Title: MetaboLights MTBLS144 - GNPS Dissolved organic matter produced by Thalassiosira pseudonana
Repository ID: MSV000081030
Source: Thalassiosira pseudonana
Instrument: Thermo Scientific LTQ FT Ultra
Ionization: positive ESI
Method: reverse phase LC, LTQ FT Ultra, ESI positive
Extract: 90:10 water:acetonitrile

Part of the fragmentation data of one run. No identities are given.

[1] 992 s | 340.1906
246.103 100
112.089 89
135.090 71
206.085 19
187.109 8
107.061 7
298.139 4
281.197 3
204.080 3
147.044 3

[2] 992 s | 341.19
112.074 100
246.124 92
135.038 79
206.084 26
247.123 14
187.057 8
113.045 6
136.047 5
107.002 4
281.167 4
298.298 4
207.062 3
147.078 3
204.098 2

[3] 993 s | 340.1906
112.088 100
246.070 85
135.093 77
206.089 26
187.142 8
107.051 6
298.139 3
281.050 3
204.108 2

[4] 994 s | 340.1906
112.032 100
246.094 89
135.048 70
206.067 24
187.135 10
107.072 7
281.083 4
298.186 4
147.090 3
247.159 2

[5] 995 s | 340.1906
112.020 100
246.140 94
135.057 78
206.105 25
107.048 7
187.100 6
281.148 4
298.061 4
204.140 3

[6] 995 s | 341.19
112.104 100
246.133 86
135.047 70
206.090 23
247.143 11
107.056 8
136.127 6
113.019 5
187.076 4
281.137 4
207.053 3
298.171 2
164.087 2
204.125 2

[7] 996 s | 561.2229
317.089 100
299.112 97
469.157 96
451.185 81
487.140 69
525.090 52
199.116 48
515.217 39
271.085 34
449.175 30
227.064 29
497.176 29
452.158 24
470.146 24
165.060 22
257.141 22
441.138 20
488.141 18
243.031 17
526.223 17
363.127 17
318.131 15

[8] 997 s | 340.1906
112.046 100
246.133 73
135.082 58
206.095 21
187.114 8
298.073 6
293.037 6
281.070 4
298.794 3
204.240 3
147.160 3
294.037 3
247.106 3

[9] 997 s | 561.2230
299.074 100
317.076 99
469.166 97
451.143 93
487.136 82
515.126 55
525.173 55
199.137 50
449.120 37
271.035 33
452.109 32
497.195 31
165.099 30
470.107 29
227.077 29
526.215 24
257.123 21
335.058 20
488.182 19
181.078 18
316.075 17
516.083 17

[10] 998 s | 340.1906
112.059 100
246.060 89
135.112 65
206.053 22
292.956 17
298.922 11
298.086 6
187.076 6
294.002 2
204.213 2
247.247 2

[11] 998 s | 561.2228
317.051 100
469.131 92
299.053 85
451.113 74
487.103 58
525.161 55
515.066 45
199.096 40
497.225 39
449.093 35
470.188 28
271.014 25
227.098 24
165.045 24
488.287 21
452.189 20
257.077 19
441.221 18
243.066 16
393.097 15
316.136 14
526.208 14

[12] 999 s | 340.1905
112.072 100
246.094 64
135.067 54
292.976 39
206.042 18
298.923 12
298.152 8
107.031 6
187.116 6
293.956 5
281.117 3
302.999 2

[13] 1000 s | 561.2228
317.116 100
299.101 82
451.176 76
487.088 71
515.177 70
469.195 69
525.102 65
497.206 45
199.145 44
449.334 38
452.190 34
271.077 27
243.088 24
441.144 24
227.076 22
516.221 21
165.132 20
409.183 19
257.145 17
442.062 16
335.008 15
427.260 14

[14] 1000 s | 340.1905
112.080 100
293.032 57
246.132 55
135.083 39
206.104 16
298.880 16
293.976 11
298.109 8
187.127 3
147.158 3
107.101 3
281.068 3
295.163 3
310.996 2

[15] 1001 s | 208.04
149.115 100
112.078 33
166.074 13
166.932 10
161.076 8
179.117 5
148.117 4
151.095 3
165.148 2
133.134 2
139.027 2

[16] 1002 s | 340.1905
112.045 100
292.958 87
246.123 62
135.089 43
298.902 31
206.106 19
294.012 13
297.778 9
281.231 5
298.312 5
187.205 4
107.058 4
303.089 3
310.710 2

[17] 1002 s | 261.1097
219.018 100
139.091 100
220.005 85
232.268 26
215.112 23
197.224 22
224.944 22
205.152 18
187.132 17
218.109 17
216.259 16
171.131 16
227.263 15
140.078 12
214.023 12
206.236 11
183.113 10
231.167 10
211.063 9
119.067 7
199.238 7
160.922 7

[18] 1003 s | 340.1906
293.032 100
112.063 99
246.130 48
298.957 44
135.036 39
293.946 19
206.154 17
297.951 10
107.130 4
310.232 4
303.266 3
280.999 3
295.028 3
234.997 3
309.099 2
311.088 2

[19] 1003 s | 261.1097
139.099 100
219.047 99
220.094 60
232.071 45
225.076 31
201.116 24
217.103 24
220.902 18
218.160 16
215.157 16
214.194 15
199.003 15
215.946 14
233.067 14
147.172 13
189.164 11
206.244 11
222.189 10
173.180 9
135.156 9
202.987 9
145.129 9

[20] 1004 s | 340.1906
112.036 100
299.021 92
292.958 87
246.078 48
135.088 36
294.051 18
206.071 14
297.903 11
310.667 5
295.075 5
107.041 4
187.196 4
303.083 3
234.995 3
236.943 2
276.947 2
281.074 2
223.077 2

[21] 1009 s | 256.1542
229.060 100
214.934 41
194.084 37
214.016 31
213.076 20
190.999 15
220.916 13
209.242 13
228.247 12
195.169 11
212.083 11
227.102 11
199.050 11
184.228 11
173.171 10
219.190 10
170.988 9
174.958 9
163.022 9
211.189 8
134.079 8
185.037 7

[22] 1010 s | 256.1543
229.084 100
214.904 71
194.056 44
213.887 43
212.205 30
228.173 28
219.190 28
185.031 20
187.113 20
195.034 19
211.001 16
175.149 15
226.178 14
206.993 13
193.031 12
197.243 11
199.209 11
209.023 11
165.068 10
215.897 10
219.977 9
169.155 9

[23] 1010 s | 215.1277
111.063 100
129.021 85
101.083 16
179.045 16
146.975 10
83.056 6
151.108 4
172.910 4
161.113 3

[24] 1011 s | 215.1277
111.062 100
129.008 90
101.094 18
179.052 17
146.978 12
83.049 6
172.956 5
133.151 3
161.084 3

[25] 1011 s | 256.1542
229.133 100
215.029 66
228.041 51
194.034 33
214.031 26
190.966 23
224.788 21
178.957 21
201.186 16
219.191 16
211.139 14
193.024 14
210.125 14
197.062 13
175.128 13
181.178 13
195.134 12
202.101 11
93.040 11
199.158 10
149.034 9
187.030 9

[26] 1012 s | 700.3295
538.104 100
260.210 16
520.098 11
278.238 7
664.113 3
296.133 2

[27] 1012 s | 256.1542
229.163 100
193.955 59
214.849 55
219.041 36
213.939 31
175.205 27
213.062 24
212.005 19
211.204 18
199.219 17
215.750 17
195.103 16
121.135 13
130.104 13
228.010 13
227.079 11
220.167 11
210.126 11
224.235 11
171.055 10
181.165 10
233.218 10

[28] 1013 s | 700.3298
538.106 100
260.269 16
520.186 12
278.183 7
243.181 2

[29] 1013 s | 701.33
538.102 100
539.077 25
260.238 14
520.118 11
278.255 8
261.124 5
521.130 3
243.212 2
296.201 2

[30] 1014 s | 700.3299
538.038 100
260.214 17
520.105 12
278.212 7
243.195 2

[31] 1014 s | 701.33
538.179 100
539.140 21
260.279 14
520.159 11
278.211 6
261.143 5
521.142 3
296.224 2

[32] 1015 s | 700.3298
538.100 100
260.242 16
520.126 12
278.216 7
261.032 2
296.100 2

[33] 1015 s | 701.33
538.111 100
539.123 23
260.234 15
520.134 12
278.195 7
261.132 4
521.155 3
243.233 3

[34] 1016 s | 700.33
538.085 100
260.222 17
520.090 14
278.173 7

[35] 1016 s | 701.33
538.123 100
539.102 25
260.208 15
520.117 12
278.268 7
261.177 5
521.159 2
296.225 2
243.231 2

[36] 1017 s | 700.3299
538.101 100
260.217 16
520.133 13
278.188 8
243.205 3
664.166 2
261.107 2

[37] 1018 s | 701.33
538.188 100
539.136 21
260.283 14
520.159 12
278.234 6
261.160 4
243.177 3
664.097 2
521.265 2

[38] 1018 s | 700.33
538.059 100
260.202 15
520.133 13
278.228 7
261.040 2
243.250 2
664.205 2

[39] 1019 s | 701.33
538.193 100
539.187 19
260.252 14
520.105 11
278.221 7
261.126 4
521.091 3
664.183 2

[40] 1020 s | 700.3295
538.128 100
260.241 17
520.003 13
278.205 7
539.225 4
243.302 3
664.181 3
296.211 3
261.192 2

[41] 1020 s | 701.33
538.158 100
539.126 26
260.230 15
520.088 13
278.190 7
261.163 3
521.030 3
243.280 2
654.878 2
664.158 2

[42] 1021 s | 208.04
166.894 100
147.135 57
161.015 45
165.970 42
151.085 21
165.085 18
149.110 14
133.091 14
139.070 10
148.119 8
163.113 8
137.180 7
119.158 7
181.140 6
131.164 6
89.015 6
121.164 6
179.132 5
125.147 5
105.084 5
174.116 5
168.841 4

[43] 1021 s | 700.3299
538.086 100
260.169 14
539.169 11
278.271 6
520.137 6
652.929 5
243.189 5
261.174 5
664.219 3
663.120 3
665.172 3
600.801 3
296.279 3

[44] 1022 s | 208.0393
166.913 100
161.020 61
166.039 61
147.124 41
165.111 31
149.164 19
151.135 15
171.176 14
174.049 12
133.152 11
147.955 11
119.151 11
156.102 11
163.042 10
137.160 10
179.183 9
131.111 9
112.126 8
123.154 8
177.963 8
159.064 7
175.021 7

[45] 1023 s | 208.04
166.856 100
127.136 62
166.005 58
147.116 47
161.034 44
165.094 36
178.971 24
171.167 17
151.154 16
133.167 16
149.175 16
163.053 12
162.198 10
139.127 10
145.140 10
123.132 8
121.014 8
175.084 8
146.119 7
174.083 7
148.120 6
119.070 6

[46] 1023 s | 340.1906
112.014 100
298.875 92
246.149 47
135.096 44
298.008 25
206.051 19
279.259 13
292.958 12
296.992 8
303.113 8
250.932 7
281.102 7
294.259 6
310.128 5
294.858 5
304.153 5
316.288 5
269.000 5
283.181 5
247.262 5
277.256 5
305.235 5

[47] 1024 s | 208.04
166.922 100
127.109 70
166.079 61
147.104 48
161.067 48
165.031 29
149.039 19
133.071 16
151.006 15
178.972 14
139.182 13
145.162 13
163.165 11
123.089 11
148.053 10
164.017 7
109.147 7
162.131 6
175.045 5
137.018 4
146.091 4
179.793 4

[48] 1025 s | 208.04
166.861 100
166.070 56
147.186 54
127.076 54
161.025 53
149.186 23
165.095 19
151.199 17
174.216 15
145.134 14
179.158 14
139.182 11
133.144 11
164.073 10
162.077 8
119.077 7
163.066 7
143.115 7
111.914 6
179.983 6
156.174 6
105.049 6

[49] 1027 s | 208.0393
166.853 100
127.086 67
161.012 58
165.976 58
147.145 30
151.078 29
165.108 20
133.097 19
179.158 14
145.150 14
171.097 13
162.990 10
139.100 7
137.111 7
119.138 7
89.094 6
156.017 6
162.200 6
146.125 6
164.117 5
105.118 5
123.128 4

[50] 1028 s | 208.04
166.877 100
166.037 86
161.025 57
127.131 54
147.089 50
165.175 24
149.137 20
145.131 18
178.179 16
163.100 16
151.134 15
139.117 14
179.099 14
171.208 13
161.910 12
133.075 10
180.146 9
123.141 9
156.055 8
131.020 8
155.140 5
146.070 5

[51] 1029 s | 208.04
166.924 100
166.089 80
147.109 72
127.117 49
161.059 45
165.181 33
151.017 26
171.076 20
175.859 14
133.140 12
163.183 12
179.026 12
139.174 11
149.170 10
148.026 10
145.112 9
143.135 8
167.968 7
174.929 7
162.084 6
131.011 6
174.185 4

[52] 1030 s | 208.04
166.865 100
165.938 54
161.033 44
165.127 30
151.053 21
149.057 19
179.124 14
163.107 14
133.004 12
177.980 11
143.087 10
171.052 9
139.089 9
162.041 7
121.142 7
89.085 5
137.178 5
146.157 5
157.143 4
122.943 4
153.003 4
125.129 3

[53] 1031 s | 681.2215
582.995 100
599.099 91
601.012 88
565.078 39
634.925 17
644.045 9
645.372 9
600.305 9
612.496 8
525.093 7
457.392 7
646.339 7
452.462 6
635.607 5
617.210 4
481.089 4
636.139 4
545.738 4
400.079 4
595.666 4
637.188 4
309.131 4

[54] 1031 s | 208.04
166.998 100
166.084 63
127.071 58
161.002 58
147.168 44
165.125 34
149.035 28
151.054 27
179.008 22
133.114 15
171.195 15
145.173 12
175.123 12
135.160 9
173.213 7
143.147 6
119.056 6
148.186 6
109.140 6
121.152 6
123.097 5
169.211 4

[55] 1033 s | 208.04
166.931 100
166.082 80
160.997 46
147.120 44
127.166 43
149.044 33
165.095 30
151.150 25
163.158 19
179.077 17
174.065 17
139.027 15
133.119 11
155.977 9
148.090 8
107.142 7
171.161 7
145.056 6
112.145 6
123.017 5
105.114 5
181.203 5

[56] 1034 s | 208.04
166.958 100
166.065 78
127.157 57
161.035 41
147.154 37
165.071 30
149.037 15
151.075 14
163.964 9
156.086 8
179.162 7
163.060 7
139.140 7
133.133 6
181.014 6
119.102 5
180.124 5
121.033 4
148.187 4
137.112 4
143.187 4
186.805 4

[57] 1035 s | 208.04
166.933 100
166.044 84
127.125 68
160.994 62
147.072 45
165.131 43
151.123 22
149.170 16
145.023 13
139.091 12
163.183 11
171.139 11
131.176 9
179.211 9
177.878 8
119.087 7
156.201 6
174.145 6
172.216 6
169.140 5
148.165 5
168.026 5

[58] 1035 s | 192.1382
119.069 100
149.972 11
120.047 4
100.073 2

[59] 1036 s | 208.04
166.987 100
165.995 94
127.152 71
161.005 60
165.077 41
133.062 16
171.220 16
149.192 13
162.961 12
119.137 10
139.104 10
121.056 8
178.113 7
156.122 7
175.072 7
148.130 7
131.128 6
125.067 6
179.997 6
167.987 6
179.172 5
174.093 5

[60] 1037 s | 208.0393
166.917 100
166.117 89
161.048 44
147.112 40
165.197 39
171.093 15
149.060 14
145.156 11
139.153 10
180.165 9
123.131 7
133.069 7
143.130 7
163.058 7
137.148 7
180.786 7
148.043 6
173.984 5
178.955 5
119.158 5
175.027 4
152.144 4

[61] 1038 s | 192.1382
119.040 100
149.952 10
120.098 8
100.100 2

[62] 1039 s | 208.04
166.870 100
166.020 73
127.168 59
165.157 47
161.049 43
147.151 34
151.159 22
179.017 12
162.073 11
149.069 11
176.983 11
174.997 10
152.150 9
163.169 8
133.111 7
108.999 6
139.083 5
176.180 5
137.061 5
174.200 5
185.140 5
131.039 5

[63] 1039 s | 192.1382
119.084 100
150.005 11
120.037 6
100.071 2
